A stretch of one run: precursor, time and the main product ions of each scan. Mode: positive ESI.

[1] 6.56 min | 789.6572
604.5389 100
731.6079 46
605.5488 32
603.5347 12
184.0719 12

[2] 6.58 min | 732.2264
184.0728 100
185.0757 8
124.9993 3
714.6011 2

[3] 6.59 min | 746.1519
727.5892 100
565.5380 34
547.5269 30
735.5709 30
734.5660 29
728.5937 28
184.0724 25
264.2685 18
265.2711 13
549.4879 10
564.5363 7
313.2734 7
697.4755 6
566.5367 6

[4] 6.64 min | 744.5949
744.5909 100
726.5886 34
184.0729 19
564.5322 14
546.5233 11
264.2683 5
603.5258 3
534.5218 2
582.5455 1
548.5399 1
236.2366 1
252.2673 1

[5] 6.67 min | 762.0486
184.0725 100
185.0754 30
124.9996 7
759.1521 4
86.0974 3

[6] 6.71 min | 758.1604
184.0731 100
755.6031 9
124.9998 3
185.0760 3
756.5729 2
733.6310 2
734.5826 2

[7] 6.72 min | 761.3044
184.0725 100
185.0752 22
124.9997 7
759.1559 6
86.0976 3

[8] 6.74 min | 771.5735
753.6045 100
760.5836 35
591.5545 28
573.5429 24
184.0725 22
630.5430 8
262.2529 8
590.5487 6
263.2550 5
723.4968 4
561.5480 4
572.5378 4
609.5585 3
575.5610 3

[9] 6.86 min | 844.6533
786.6014 100
844.6417 30
703.5659 13
184.0728 11

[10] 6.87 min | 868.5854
810.6017 100
683.5941 15
184.0729 9
727.5651 3

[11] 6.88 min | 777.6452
777.6391 100
184.0731 30
636.5403 25
362.2763 17
361.2722 16
592.5687 15
417.2974 12
388.2910 12
416.2901 10
387.2903 8
390.2792 6
391.2777 4
414.3057 3
389.3017 3

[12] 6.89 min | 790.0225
605.5490 100
184.0723 72
185.0760 25
186.0785 19
787.0985 6
604.5410 5
125.0001 4
772.6238 4
187.0812 3

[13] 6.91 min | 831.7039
603.5320 100
744.5516 76
184.0720 49
646.5881 26
467.3611 14
813.6767 9
796.6793 7
772.5637 5
787.6022 5
634.6263 5
829.0381 4
652.6399 4
651.6351 4
772.5443 4

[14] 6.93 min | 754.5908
736.6069 100
574.5525 45
262.2516 25
556.5450 12
592.5644 8
280.2647 3
250.2510 3
613.5387 3

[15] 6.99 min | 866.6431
806.5034 100
763.4689 48
624.6268 35
681.5833 33
606.6079 15
808.5789 14
786.6729 14
779.5745 9
786.7006 9
343.1892 7
207.9977 6
343.2109 5
184.0724 5
459.2313 4

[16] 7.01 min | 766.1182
707.5098 100
625.5371 81
388.2903 62
378.2768 49
580.5391 37
624.5178 35
723.5040 34
625.5098 31
603.5459 31
581.5587 30
387.2796 25
379.2801 24
184.0700 23
387.3005 18

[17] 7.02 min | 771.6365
630.5522 100
184.0732 15
629.5446 13
628.5402 7

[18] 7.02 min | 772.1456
630.5490 100
184.0731 32
631.5573 27
629.5504 13
610.5844 13
628.5319 11
592.5605 6
342.3166 3
185.0721 3
631.5345 3
592.5925 3
712.4982 3
631.5211 2

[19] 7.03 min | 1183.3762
1183.3912 100
1120.6996 41
1120.3588 28
937.1039 18
1173.2590 16
1087.3423 12
1177.7169 10
1087.6846 10
1178.0547 10
289.1533 10
1050.2029 9
887.5746 8
1173.7770 7
1123.7419 7

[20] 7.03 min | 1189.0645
1183.7278 100
1183.3856 85
1120.3535 29
1120.7029 27
1184.0558 10
1189.0596 9
937.1088 8
1173.2590 8
1123.7430 6
1139.7009 6
289.1506 6
1178.0425 5
831.0331 5
994.1567 5

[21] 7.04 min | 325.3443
71.0868 100
242.9578 92
97.1030 88
88.1125 84
149.0320 72
223.0999 44

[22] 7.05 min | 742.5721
724.6100 100
562.5555 40
264.2684 24
544.5439 10
683.4990 8
580.5643 5
278.2827 3
250.2540 3
627.5387 3
282.2773 3

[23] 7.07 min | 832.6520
774.5994 100
184.0723 12
649.5089 5
773.5245 4

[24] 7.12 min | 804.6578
746.6031 100
804.6512 22
184.0739 12
619.5746 6
703.5431 3
619.5549 3
605.5372 3
702.5497 3
663.5766 3

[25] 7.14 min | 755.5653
575.5555 100
614.5564 43
264.2672 42
593.5668 33
265.2711 25
574.5576 19
577.5750 16
563.5524 12
252.2661 6
592.5607 5
613.5544 4
253.2698 3
391.3093 3
282.2798 3

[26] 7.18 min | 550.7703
369.3423 100
532.5660 72
280.2605 35

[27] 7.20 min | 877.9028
326.3784 100
877.9053 32
762.5934 18
762.6202 12
790.6107 7
797.7155 5
184.0739 4
795.6790 3
790.6250 3
789.6348 3

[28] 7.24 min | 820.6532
762.5994 100
184.0727 13
679.5652 12
635.5862 4

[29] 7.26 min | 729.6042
339.2885 100
340.2924 99
588.5424 69
390.2760 65
391.2797 63
711.5486 10
463.3017 10
462.2977 8
587.5375 7
293.3027 4
292.2993 4
306.2862 3
727.2319 3
305.2828 3

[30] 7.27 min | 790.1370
184.0728 100
185.0757 17
124.9995 4
787.0994 2
605.5512 2

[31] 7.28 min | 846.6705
788.6178 100
846.6658 26
184.0728 10

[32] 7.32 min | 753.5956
362.2765 100
361.2743 87
612.5397 71
392.2925 61
393.2961 55
735.5541 10
485.2872 9
484.2835 7
611.5410 6
294.3165 5
307.3007 4
203.1791 4
295.3185 4
308.3008 4

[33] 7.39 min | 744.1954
603.5322 100
184.0741 14
605.5421 5
708.5876 5
543.4645 3
605.5311 3

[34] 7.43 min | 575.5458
575.5405 100
279.1621 28
149.0248 17
293.2852 15
280.1519 12
205.0901 9
280.1632 6
540.5326 4
206.0943 3
150.0293 2
109.0998 1
557.5254 1
69.0360 1
97.0667 1

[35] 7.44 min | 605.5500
605.5478 100
327.3826 14
326.3814 13
265.2506 2
279.1264 1
335.1810 1
109.1024 1
279.1075 1
335.1666 1
264.2815 1
587.4494 1
135.1179 1

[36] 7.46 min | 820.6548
762.5993 100
679.5645 53
635.5897 16
184.0721 13
633.5949 2
761.6177 2

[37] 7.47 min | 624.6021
624.6062 100
606.5801 23
588.5706 11
59.0630 8
264.2649 8
379.2910 6
353.2743 5
606.6078 4
589.5122 3
547.4741 3
252.2726 3
519.4476 2
588.5600 2
327.2520 2

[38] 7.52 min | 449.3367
449.3411 100
59.0625 59

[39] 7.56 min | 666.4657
666.4625 100
610.4003 39
554.3381 25
497.2707 22
498.2736 20
553.3339 17
609.3961 16
496.2670 8
441.2091 6
552.3306 4
442.2113 4
440.2074 3
385.1465 2
495.2694 1

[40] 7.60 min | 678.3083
663.4468 100
580.5234 65
661.4554 28
607.3766 11
495.2738 7
607.3958 4
439.2115 3
184.0748 2

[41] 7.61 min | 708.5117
708.5122 100
663.4527 60
607.3925 30
551.3266 19
495.2663 19
439.2063 4

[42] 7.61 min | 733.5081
733.5050 100
340.2924 17
71.0618 16
341.2955 15
592.5621 12
339.2895 9
394.2982 9
342.2962 5
392.2925 5
393.2930 5
369.3268 4
184.0740 3
715.5684 3
395.3052 3

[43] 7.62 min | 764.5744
764.5703 100
663.4524 70
102.1286 26
607.3907 25
551.3292 14
495.2656 10
579.5364 3
439.2051 3
184.0724 2

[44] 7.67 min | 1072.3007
1072.3075 100
371.1045 18
355.0677 15
429.0907 14
1037.2903 12
730.5639 9
663.4465 7
445.1172 6
664.4691 6
681.4787 5
503.1157 5
664.4451 5
665.4509 4
680.4807 3

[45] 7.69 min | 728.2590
339.2900 100
390.2758 44
587.5371 31
687.4438 22
462.2842 10
305.3006 7
687.4771 7
464.3150 5
287.2743 5
392.2758 4
339.3311 4
569.5170 4
337.2656 4
292.2991 4

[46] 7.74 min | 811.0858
630.6124 100
751.5760 65
648.6306 51
627.5836 51
264.2693 25
265.2708 24
629.6009 17
632.6321 13
184.0724 11
618.6181 9
647.6221 7
627.6214 6
752.5873 6
669.5915 6

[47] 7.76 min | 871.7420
813.6803 100
871.7402 14
184.0723 13
686.6108 3

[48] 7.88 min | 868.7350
868.7321 100
792.6699 28
630.6152 11
810.6799 8
264.2686 3
612.6041 3
59.0632 2
648.6296 2
865.9587 1

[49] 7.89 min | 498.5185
498.5252 100
424.4506 21
442.4711 17
480.5190 10
385.3489 4
340.3959 4
386.3503 4
386.3771 4
339.3369 3
424.4773 3
344.9409 2
160.1084 2
372.9565 2
282.3125 1

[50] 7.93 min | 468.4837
468.4789 100
314.3057 36
451.4682 12
450.4674 11
412.4160 9
451.4423 8
451.3725 6
450.4412 3
450.5041 3
296.2929 2
58.0670 2
272.2822 1

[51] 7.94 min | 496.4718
496.4715 100
384.3499 13
338.3348 5
280.3070 3
479.4665 2
282.3131 2
414.2489 2
414.2840 1
366.3523 1
268.3211 1
160.0930 1
280.3235 1
114.0924 1

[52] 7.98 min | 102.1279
102.1291 100
60.0470 44
60.0834 25
58.0664 2
61.0677 2
84.0834 1
57.0730 1
74.0979 1

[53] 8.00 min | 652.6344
652.6294 100
634.6123 92
379.2823 42
355.2838 29
264.2669 27
616.6044 24
547.4672 23
381.2974 19
575.4928 15
407.3153 14
575.5128 10
59.0629 7
353.2650 6
604.5998 5

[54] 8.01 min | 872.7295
872.7299 100
687.6277 47
796.6612 5
814.7004 3
814.6703 2
634.6236 2
184.0767 1
59.0622 1
652.6556 1
616.6008 1
436.3869 1

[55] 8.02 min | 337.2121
59.0630 100
337.2139 59
279.0846 5

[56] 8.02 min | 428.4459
428.4437 100
372.3873 65
310.3493 22
310.3664 5
326.3376 2

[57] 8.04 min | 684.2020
684.2050 100
429.0904 25
341.0175 16
355.0689 9
221.0854 4
281.0538 3
267.0012 2
207.0340 2
400.9901 1
147.0644 1
295.1009 1
324.9872 1
73.0508 1
415.0264 1

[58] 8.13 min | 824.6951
824.6866 100
806.6889 100
644.6334 43
264.2684 18
626.6213 13
662.6452 7
765.5908 5
278.2817 3
282.2792 2
628.6347 2

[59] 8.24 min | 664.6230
629.5489 100
341.3045 100
363.2881 90
647.5587 69
289.2506 22
608.3964 20
552.3310 17
496.2686 15
271.2432 9
646.6196 8
439.2076 4
440.2068 4
551.3259 3
495.2698 3

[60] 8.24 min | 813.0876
632.6257 100
650.6352 47
264.2702 33
265.2734 28
631.6182 23
794.6912 13
620.6277 11
630.6046 7
266.2742 7
649.6362 7
634.6403 7
630.6290 7
252.2657 7
354.4091 5

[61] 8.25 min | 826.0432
807.6896 100
645.6439 37
262.2492 14
263.2503 10
815.7171 9
766.6005 9
644.6183 6
627.6241 5
615.6262 5
815.6810 5
663.6348 3
797.6818 3
766.6343 3
664.6431 2

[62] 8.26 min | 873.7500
815.6992 100
873.7466 26
184.0724 14
688.6320 6

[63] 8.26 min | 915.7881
857.6772 100
915.7888 69
810.6765 18
184.0741 9
648.6401 7
856.6970 6
815.7093 4
632.6574 4
815.6760 3
856.6402 3
810.7164 3
865.1465 2
828.6799 2
88.1110 2

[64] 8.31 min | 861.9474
354.4092 100
861.9460 39
676.6301 13
508.5505 3

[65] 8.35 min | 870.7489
794.6860 100
184.0724 76
632.6322 44
812.6955 31
264.2682 11
614.6201 11
59.0630 9
867.9391 9
650.6428 7

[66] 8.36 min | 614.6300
579.5322 100
341.3038 43
313.2720 42
264.2677 14
327.2890 10
597.5431 5

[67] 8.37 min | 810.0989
630.6118 100
669.6132 65
648.6464 46
264.2657 44
419.3602 35
792.6667 26
632.6198 23
626.5757 23
618.6024 23
354.4058 21
794.6688 19
392.3144 18
184.0708 17
252.2662 16

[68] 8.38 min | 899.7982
899.7968 100
794.6839 43
812.6988 26
839.7032 20
632.6344 14
509.5515 8
508.5416 6
264.2668 5
714.6497 4
88.1120 3
614.6249 3
620.5242 2
780.6246 2
650.6516 2

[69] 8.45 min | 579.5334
301.1422 100
579.5360 59
284.2968 9
301.0712 2

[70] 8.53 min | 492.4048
102.1282 100
492.4108 66
475.3000 11
447.3907 8
60.0826 7
149.0198 6
397.0656 6
391.2985 6

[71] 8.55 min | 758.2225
758.2214 100
281.0503 15
503.1053 12
429.0904 8
341.0171 7
415.0398 6
355.0674 5
221.0827 3
207.0324 2
147.0664 1
755.7945 1
326.9633 1
295.1002 1
369.1155 1

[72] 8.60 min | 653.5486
653.5534 100
635.6568 31
635.6191 5
635.6088 3
284.2936 3
132.1394 2
88.1121 1
354.4111 1
303.3008 1
302.3012 1
151.1484 1
266.2783 1
355.4168 1
285.2988 1

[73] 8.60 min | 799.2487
799.2472 100
392.2898 28
391.2782 26
149.0219 26
579.5458 25
391.2956 20
598.5376 15
578.5151 15
499.3703 14
264.2681 10
525.4185 9
524.3999 9
520.5896 9
59.0605 5

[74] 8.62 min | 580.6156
302.1433 100
301.1391 88
522.5633 70
548.5746 53
562.6267 16
517.4515 10
59.0626 9
578.7903 9
563.5764 9
545.5527 6
284.2844 6
527.5627 6
296.2993 5
268.3019 4

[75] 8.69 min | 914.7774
914.7762 100
838.7123 6
854.5793 4
856.6855 3
856.7161 2
854.6141 2
658.6757 2
676.6586 2
827.5637 2
618.6102 1
59.0649 1
880.7327 1
879.6954 1
854.6754 1

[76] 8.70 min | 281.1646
151.0282 100
150.0255 70
149.0229 61
281.1639 23
207.0933 20
206.0867 8
122.0293 4
121.0259 3
123.0343 2
205.0935 2
205.0824 2
65.0398 2

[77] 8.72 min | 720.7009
601.5181 100
421.3307 90
423.3423 70
579.5352 68
605.5488 56
720.6967 35
703.6158 10
703.5897 10
662.6984 7
265.2541 5
319.2722 5
703.4990 5
263.2368 4
580.5449 3

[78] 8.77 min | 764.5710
764.5685 100
579.5321 21
102.1277 8
663.4487 2
607.3967 1
762.1415 1
184.0718 1
495.2662 1
663.4678 1
551.3431 1
186.0687 1
185.0756 1
60.0886 1

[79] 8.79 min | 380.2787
102.1280 100
149.0245 8
279.1516 4
363.3099 3
205.0867 3
256.3123 2

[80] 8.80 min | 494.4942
476.2249 100
406.3990 60
477.4753 36
424.4092 34
102.1238 27
282.3115 27
338.3648 20
394.4461 16
312.3218 14
309.2314 14
293.1998 14
103.0854 8
103.1285 8
434.4618 6

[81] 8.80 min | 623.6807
536.5767 100
623.6814 50
88.1128 14

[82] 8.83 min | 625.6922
538.5828 100
537.5772 46
339.2851 35
607.5604 31
340.2911 29
88.1126 19
269.3005 10
340.3063 9
89.1151 8
536.5831 6
268.3025 6
538.6176 4
607.6589 3
600.3881 3

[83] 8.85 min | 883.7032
872.7145 100
883.7072 39
835.6199 10
184.0727 9
711.6263 6
873.7173 4
689.6408 3

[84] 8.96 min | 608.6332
608.6400 100
590.6268 15
268.3018 13
550.5997 7
550.5784 6
340.3616 5
591.6199 3
578.6172 3
591.3394 2
590.6575 2
240.2683 1
254.2879 1
590.5899 1
88.1095 1

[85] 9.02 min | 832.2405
832.2386 100
355.0702 21
690.6464 11
691.6554 11
281.0538 5
221.0875 4
341.0232 3
429.0876 3
815.2314 3
503.1075 2
415.0329 2
266.9978 2
207.0342 2
517.4274 1

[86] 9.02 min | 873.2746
184.0730 100
185.0765 6
873.2736 5
124.9993 3
870.9150 3
688.6276 2

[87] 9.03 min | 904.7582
904.7679 100
846.6940 15
631.4955 6
605.4758 5
719.6863 4
817.5600 3
354.4116 3
577.5268 2
627.5412 2
869.7474 2
605.5096 2
355.4131 2
869.7117 2
184.0747 2

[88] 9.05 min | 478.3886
478.3875 100
88.1128 98

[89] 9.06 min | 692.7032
692.7040 100
414.2687 99
577.5172 89
413.2675 84
301.1404 38
302.1430 21
634.6514 19
413.4591 10
675.6495 7
414.4472 6
414.4655 6
59.0629 4
412.4575 3
674.6932 3

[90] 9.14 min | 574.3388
279.1596 100
149.0235 40
205.0836 33
296.1799 6
296.1938 3
556.5878 2

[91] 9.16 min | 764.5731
764.5721 100
579.5294 20
102.1277 10
623.4931 3
184.0719 3
340.2876 2
101.1011 1
747.7393 1
310.3174 1
607.4102 1

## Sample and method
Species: Mus musculus
Strain: C57BL/6
Time: 16 weeks of age
Treatment: high-fat diet
Material: dorsal root ganglia
Project: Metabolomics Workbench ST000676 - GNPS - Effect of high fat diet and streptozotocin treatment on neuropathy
